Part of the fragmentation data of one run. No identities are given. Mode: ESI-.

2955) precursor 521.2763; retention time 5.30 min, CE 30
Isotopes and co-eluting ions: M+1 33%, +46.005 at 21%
++++ > 60 %	161.0243 429.2296
+++ 25–60 %	179.0349 447.2374 521.2800

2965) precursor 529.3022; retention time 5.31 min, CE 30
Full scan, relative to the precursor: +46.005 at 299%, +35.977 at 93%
++++ > 60 %	293.2140

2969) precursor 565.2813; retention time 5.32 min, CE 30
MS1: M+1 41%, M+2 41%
++++ > 60 %	159.0704 387.9092

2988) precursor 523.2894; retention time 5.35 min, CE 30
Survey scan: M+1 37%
++++ > 60 %	431.2436 523.2921
+++ 25–60 %	161.0243 449.2538

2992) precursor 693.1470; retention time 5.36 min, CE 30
++++ > 60 %	339.0545
+++ 25–60 %	269.0820

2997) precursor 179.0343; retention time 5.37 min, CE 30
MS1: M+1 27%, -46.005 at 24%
++++ > 60 %	134.0365 135.0444
+++ 25–60 %	106.0410

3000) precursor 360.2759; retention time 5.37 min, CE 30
++++ > 60 %	134.6364

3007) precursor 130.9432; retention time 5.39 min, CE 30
++++ > 60 %	100.9327

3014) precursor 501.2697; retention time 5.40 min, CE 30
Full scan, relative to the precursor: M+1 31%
++++ > 60 %	219.7071

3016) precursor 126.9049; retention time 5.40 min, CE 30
++++ > 60 %	126.9049

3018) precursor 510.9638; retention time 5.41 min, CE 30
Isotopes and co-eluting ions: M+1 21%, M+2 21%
++++ > 60 %	431.0051
++ 5–25 %	415.9782

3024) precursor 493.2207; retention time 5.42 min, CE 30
++++ > 60 %	293.1766 325.2029
+++ 25–60 %	249.1837

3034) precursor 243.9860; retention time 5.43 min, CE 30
++++ > 60 %	242.0217
+++ 25–60 %	227.0338

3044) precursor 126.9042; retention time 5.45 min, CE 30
++++ > 60 %	126.9051

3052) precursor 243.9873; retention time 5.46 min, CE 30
++++ > 60 %	227.0362 242.0255
+++ 25–60 %	149.0063
++ 5–25 %	204.6011

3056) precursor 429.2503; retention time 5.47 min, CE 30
++++ > 60 %	171.2036

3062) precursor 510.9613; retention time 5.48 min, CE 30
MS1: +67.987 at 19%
++++ > 60 %	431.0041
++ 5–25 %	272.3210 415.9829

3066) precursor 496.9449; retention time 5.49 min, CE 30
++++ > 60 %	416.9860
+++ 25–60 %	455.2745

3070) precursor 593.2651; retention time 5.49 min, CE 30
++++ > 60 %	593.2651
+++ 25–60 %	225.0068

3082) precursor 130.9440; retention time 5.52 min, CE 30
++++ > 60 %	100.9332

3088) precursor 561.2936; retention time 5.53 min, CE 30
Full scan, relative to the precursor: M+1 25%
++++ > 60 %	161.0465 515.2878
+++ 25–60 %	133.0272

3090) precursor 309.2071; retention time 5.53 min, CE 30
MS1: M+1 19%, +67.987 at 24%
++++ > 60 %	153.0936

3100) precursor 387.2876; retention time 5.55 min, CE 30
++++ > 60 %	193.0523
+++ 25–60 %	317.1119

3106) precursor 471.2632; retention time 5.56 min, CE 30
++++ > 60 %	471.2415

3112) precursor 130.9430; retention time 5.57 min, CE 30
++++ > 60 %	100.9333

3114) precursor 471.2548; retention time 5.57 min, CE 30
++++ > 60 %	471.2370

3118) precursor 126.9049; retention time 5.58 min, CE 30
++++ > 60 %	126.9038

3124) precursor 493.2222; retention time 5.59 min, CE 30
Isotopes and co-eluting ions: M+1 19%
++++ > 60 %	293.1777
+++ 25–60 %	249.1882 325.2025
++ 5–25 %	307.1885

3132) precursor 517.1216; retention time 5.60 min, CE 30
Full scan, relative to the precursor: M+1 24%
++++ > 60 %	193.0504
++ 5–25 %	297.0764

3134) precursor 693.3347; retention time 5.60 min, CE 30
++++ > 60 %	397.1383

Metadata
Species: Ipomoea batatas
Instrument: Shimadzu LCMS-9030
Sample: extract: 80% methanol; material: leaves; strain: Atacama; method: reversed-phase C18, negative mode, Shimadzu LCMS-9030 qTOF; sample source: leaves Biological Replication; number: 1
Dataset: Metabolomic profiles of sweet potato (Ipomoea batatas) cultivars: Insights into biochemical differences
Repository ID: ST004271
